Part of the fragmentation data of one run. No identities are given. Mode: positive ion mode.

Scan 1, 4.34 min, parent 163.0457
M/Z	norm. int.
80.946	9
84.960	6
98.956	4
105.034	4
116.966	17
122.019	6
138.034	7
139.982	29
140.030	100
145.065	2
163.046	50

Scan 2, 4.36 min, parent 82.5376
M/Z	norm. int.
55.055	62
56.966	100
71.030	24

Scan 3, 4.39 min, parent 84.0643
M/Z	norm. int.
56.050	100

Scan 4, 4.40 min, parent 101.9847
M/Z	norm. int.
56.965	100
70.013	11
79.018	46
88.024	23

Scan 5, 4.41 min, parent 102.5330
M/Z	norm. int.
56.965	100
70.013	13
70.044	7
79.018	43
88.024	19

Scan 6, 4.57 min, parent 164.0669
M/Z	norm. int.
56.965	2
82.014	22
84.960	3
100.025	100
118.035	28
123.040	21
136.075	3
139.982	3
140.030	10
140.982	3
141.025	39
141.051	4

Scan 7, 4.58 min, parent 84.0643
M/Z	norm. int.
56.050	100
67.055	2
82.089	3

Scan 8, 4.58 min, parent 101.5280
M/Z	norm. int.
56.965	100
70.013	18
79.018	54
88.024	17

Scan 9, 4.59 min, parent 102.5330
M/Z	norm. int.
56.966	100
70.013	11
79.018	41
88.023	20

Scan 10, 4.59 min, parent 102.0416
M/Z	norm. int.
56.965	100
70.013	13
79.018	48
88.024	22

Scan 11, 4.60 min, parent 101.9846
M/Z	norm. int.
56.965	100
70.013	13
79.018	49
88.024	25

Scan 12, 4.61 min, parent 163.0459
M/Z	norm. int.
80.946	8
84.960	6
98.956	4
105.034	6
116.966	16
122.019	7
138.034	7
139.982	31
140.030	100
163.046	60

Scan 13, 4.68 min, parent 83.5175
M/Z	norm. int.
56.050	100
72.179	22

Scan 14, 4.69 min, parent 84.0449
M/Z	norm. int.
56.050	21
70.879	2
84.045	100

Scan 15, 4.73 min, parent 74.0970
M/Z	norm. int.
56.050	24
57.034	11
57.071	2
72.399	1
74.097	100

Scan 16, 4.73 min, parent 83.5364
M/Z	norm. int.
50.314	15
56.050	100

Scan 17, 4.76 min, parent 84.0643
M/Z	norm. int.
56.050	100
63.933	2
67.055	5

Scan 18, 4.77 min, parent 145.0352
M/Z	norm. int.
60.987	5
78.998	7
84.960	2
97.008	10
104.009	4
121.966	4
122.019	100
145.035	11

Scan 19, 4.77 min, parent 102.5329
M/Z	norm. int.
56.965	100
70.013	8
79.018	45
88.024	23

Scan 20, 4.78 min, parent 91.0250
M/Z	norm. int.
56.965	100
65.039	9
79.019	6

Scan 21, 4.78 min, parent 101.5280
M/Z	norm. int.
56.965	100
70.013	17
79.018	49
88.024	16

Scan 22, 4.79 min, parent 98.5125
M/Z	norm. int.
56.965	100

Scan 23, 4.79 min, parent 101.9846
M/Z	norm. int.
56.965	100
70.013	13
79.018	51
88.024	26

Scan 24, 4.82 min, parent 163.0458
M/Z	norm. int.
80.945	8
84.960	5
105.034	4
116.966	15
122.019	8
138.034	7
139.982	27
140.030	100
163.046	59

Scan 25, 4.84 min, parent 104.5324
M/Z	norm. int.
58.066	9
60.082	9
60.958	100
72.009	9
81.015	38
90.020	18
97.008	6

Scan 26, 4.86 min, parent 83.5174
M/Z	norm. int.
56.050	100
71.765	40
71.778	86

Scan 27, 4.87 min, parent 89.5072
M/Z	norm. int.
61.029	5
70.066	4
72.045	17
72.081	100

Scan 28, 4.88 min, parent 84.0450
M/Z	norm. int.
56.050	22
57.974	1
58.917	1
67.055	1
84.045	100

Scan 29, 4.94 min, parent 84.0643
M/Z	norm. int.
56.050	100
67.055	3
70.944	2

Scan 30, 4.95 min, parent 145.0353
M/Z	norm. int.
60.987	4
78.998	7
84.960	2
97.008	10
104.009	4
121.966	6
122.019	100
140.029	2
145.035	13

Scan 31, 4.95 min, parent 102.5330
M/Z	norm. int.
56.965	100
70.013	12
79.018	41
88.024	15

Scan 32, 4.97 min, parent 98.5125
M/Z	norm. int.
56.965	100
70.066	2

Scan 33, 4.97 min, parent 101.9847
M/Z	norm. int.
56.965	100
70.013	10
79.018	48
88.024	22

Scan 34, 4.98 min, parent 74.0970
M/Z	norm. int.
56.050	22
57.034	10
57.071	2
71.879	1
74.097	100

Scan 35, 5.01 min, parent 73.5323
M/Z	norm. int.
52.180	6
54.264	6
56.050	100
57.034	28
71.058	22

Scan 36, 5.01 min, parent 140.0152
M/Z	norm. int.
56.965	28
74.097	100
114.089	8
116.972	15
122.061	2

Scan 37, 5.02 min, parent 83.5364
M/Z	norm. int.
56.050	100
73.047	20

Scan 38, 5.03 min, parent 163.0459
M/Z	norm. int.
80.946	7
84.960	5
98.956	3
105.034	4
116.966	13
122.019	6
138.034	6
139.982	23
140.030	100
163.046	56

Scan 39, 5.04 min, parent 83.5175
M/Z	norm. int.
50.248	24
50.856	25
56.050	100
64.523	23
64.776	22
72.815	25

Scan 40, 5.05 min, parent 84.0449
M/Z	norm. int.
56.050	21
84.045	100

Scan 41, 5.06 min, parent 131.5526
M/Z	norm. int.
60.987	3
69.070	3
78.998	4
80.993	4
86.097	55
97.008	13
99.004	51
104.009	4
122.019	100

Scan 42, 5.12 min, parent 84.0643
M/Z	norm. int.
56.050	100

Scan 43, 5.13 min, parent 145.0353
M/Z	norm. int.
60.987	4
62.930	3
78.998	6
97.008	11
104.009	4
121.966	6
122.019	100
145.035	13

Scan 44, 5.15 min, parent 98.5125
M/Z	norm. int.
56.966	100
70.066	2

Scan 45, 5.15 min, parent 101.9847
M/Z	norm. int.
56.965	100
70.013	14
79.018	50
88.024	24

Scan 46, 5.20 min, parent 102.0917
M/Z	norm. int.
56.966	100
70.013	11
79.018	47
88.024	22

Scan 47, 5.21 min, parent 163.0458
M/Z	norm. int.
80.946	5
84.960	4
105.034	3
116.966	10
122.019	6
138.034	7
139.982	20
140.030	100
163.046	63

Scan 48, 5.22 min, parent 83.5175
M/Z	norm. int.
55.015	15
56.050	65
70.369	100

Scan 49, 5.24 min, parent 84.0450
M/Z	norm. int.
52.899	1
56.050	23
67.055	1
69.058	1
84.045	100

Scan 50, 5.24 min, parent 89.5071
M/Z	norm. int.
61.029	5
72.045	13
72.081	100

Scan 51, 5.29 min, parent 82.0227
M/Z	norm. int.
56.966	100
66.981	3
71.060	10
79.019	4

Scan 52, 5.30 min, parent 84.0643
M/Z	norm. int.
56.050	100
67.055	3
75.978	3

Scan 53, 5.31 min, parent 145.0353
M/Z	norm. int.
60.987	5
62.930	3
78.998	7
97.008	10
104.009	4
121.966	7
122.019	100
140.030	2
145.035	15

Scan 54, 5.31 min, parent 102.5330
M/Z	norm. int.
56.966	100
70.013	8
71.004	3
79.018	37
88.024	22

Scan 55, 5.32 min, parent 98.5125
M/Z	norm. int.
56.966	100
70.066	2

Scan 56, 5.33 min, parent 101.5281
M/Z	norm. int.
56.965	100
59.061	2
70.013	17
79.018	49
88.024	15

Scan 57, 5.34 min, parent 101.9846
M/Z	norm. int.
56.966	100
70.013	15
79.018	47
88.024	27

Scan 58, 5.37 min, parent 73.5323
M/Z	norm. int.
50.769	9
56.050	100
57.034	42
63.790	9
69.374	9

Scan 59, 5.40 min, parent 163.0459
M/Z	norm. int.
80.945	6
84.960	5
105.034	4
116.966	10
122.019	6
138.034	7
139.982	15
140.030	100
163.046	58

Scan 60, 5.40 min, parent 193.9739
M/Z	norm. int.
58.066	25
107.049	18
135.044	100
170.957	2

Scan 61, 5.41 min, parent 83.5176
M/Z	norm. int.
56.050	100
72.843	48

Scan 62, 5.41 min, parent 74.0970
M/Z	norm. int.
56.050	25
57.034	8
57.071	1
74.097	100

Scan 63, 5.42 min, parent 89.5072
M/Z	norm. int.
61.029	4
72.045	17
72.081	100

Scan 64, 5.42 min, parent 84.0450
M/Z	norm. int.
56.050	22
67.055	1
84.045	100

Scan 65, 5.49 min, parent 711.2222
M/Z	norm. int.
276.090	6
292.085	3
298.074	16
316.085	69
328.085	5
334.096	18
339.101	9
346.096	3
360.075	4
370.059	8
398.091	100
416.101	20
439.117	7
711.222	3

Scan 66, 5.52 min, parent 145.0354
M/Z	norm. int.
60.987	4
62.930	3
78.998	6
97.008	13
104.009	4
121.966	7
122.019	100
145.035	16

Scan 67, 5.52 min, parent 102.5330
M/Z	norm. int.
56.966	100
70.013	10
79.018	41
88.024	17

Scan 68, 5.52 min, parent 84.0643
M/Z	norm. int.
56.050	100
67.055	3
71.894	3
71.898	3

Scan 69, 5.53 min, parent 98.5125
M/Z	norm. int.
56.966	100
70.066	3
71.062	3

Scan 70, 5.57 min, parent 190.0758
M/Z	norm. int.
56.966	29
84.960	69
88.953	36
98.121	5
143.996	5
157.047	10
158.055	21
161.958	9
167.060	100
172.111	7
176.065	10

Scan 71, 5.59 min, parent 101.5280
M/Z	norm. int.
56.965	100
59.061	3
70.013	16
79.018	51
88.024	17

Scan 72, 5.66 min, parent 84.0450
M/Z	norm. int.
56.050	21
84.045	100

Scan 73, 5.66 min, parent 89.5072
M/Z	norm. int.
61.029	7
70.066	6
72.045	16
72.081	100

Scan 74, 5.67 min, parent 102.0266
M/Z	norm. int.
56.965	100
70.013	9
79.018	51
88.024	19

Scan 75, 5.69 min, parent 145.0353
M/Z	norm. int.
60.987	4
62.930	4
78.998	6
84.960	2
97.008	11
104.009	4
121.966	10
122.019	100
140.030	2
145.035	18

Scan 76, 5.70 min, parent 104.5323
M/Z	norm. int.
58.066	9
60.081	11
60.958	100
72.009	9
81.015	35
90.020	19
97.008	5
101.984	2

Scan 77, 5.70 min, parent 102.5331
M/Z	norm. int.
56.965	100
70.013	17
71.895	2
79.018	48
88.024	26

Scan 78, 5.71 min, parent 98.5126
M/Z	norm. int.
56.966	100
70.066	2

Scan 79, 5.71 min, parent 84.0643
M/Z	norm. int.
56.050	100
71.059	5

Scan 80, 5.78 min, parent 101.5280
M/Z	norm. int.
56.965	100
59.061	3
70.013	16
79.018	50
88.024	17

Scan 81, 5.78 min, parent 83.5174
M/Z	norm. int.
51.048	25
56.050	100
63.058	24

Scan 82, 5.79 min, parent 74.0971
M/Z	norm. int.
56.050	20
57.034	8
57.071	3
74.097	100

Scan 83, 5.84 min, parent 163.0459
M/Z	norm. int.
80.946	4
84.960	5
105.034	7
116.966	6
122.019	6
138.034	7
139.982	17
140.030	100
163.046	54

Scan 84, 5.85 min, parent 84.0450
M/Z	norm. int.
56.050	19
84.045	100

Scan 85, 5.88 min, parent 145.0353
M/Z	norm. int.
60.987	4
62.930	5
78.998	6
84.960	3
97.008	13
104.009	3
120.024	3
121.966	14
122.019	100
140.030	3
145.035	21

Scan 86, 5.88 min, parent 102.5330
M/Z	norm. int.
56.966	100
70.013	12
71.895	3
79.018	47
88.023	18

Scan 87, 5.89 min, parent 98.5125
M/Z	norm. int.
56.965	100
70.066	3

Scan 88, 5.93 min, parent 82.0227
M/Z	norm. int.
56.965	100
61.880	6
67.511	10
70.552	30
79.019	5

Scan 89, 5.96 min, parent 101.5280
M/Z	norm. int.
56.965	100
59.061	4
70.013	16
79.018	49
88.024	17

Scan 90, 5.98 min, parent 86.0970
M/Z	norm. int.
57.058	2
58.066	6
69.034	20
69.070	26
86.097	100

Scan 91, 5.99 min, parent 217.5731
M/Z	norm. int.
56.965	100
97.991	3
103.007	8
105.034	4
129.031	3
162.091	16
163.027	5
192.049	4
194.944	8
197.011	4
201.055	13
206.064	21
212.107	6
215.071	26

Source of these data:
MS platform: Q Exactive Plus
Extract: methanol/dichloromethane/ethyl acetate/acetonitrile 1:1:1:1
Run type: standard
Method: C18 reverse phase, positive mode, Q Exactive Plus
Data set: Universtiy of Oklahoma USA soils 2019
MassIVE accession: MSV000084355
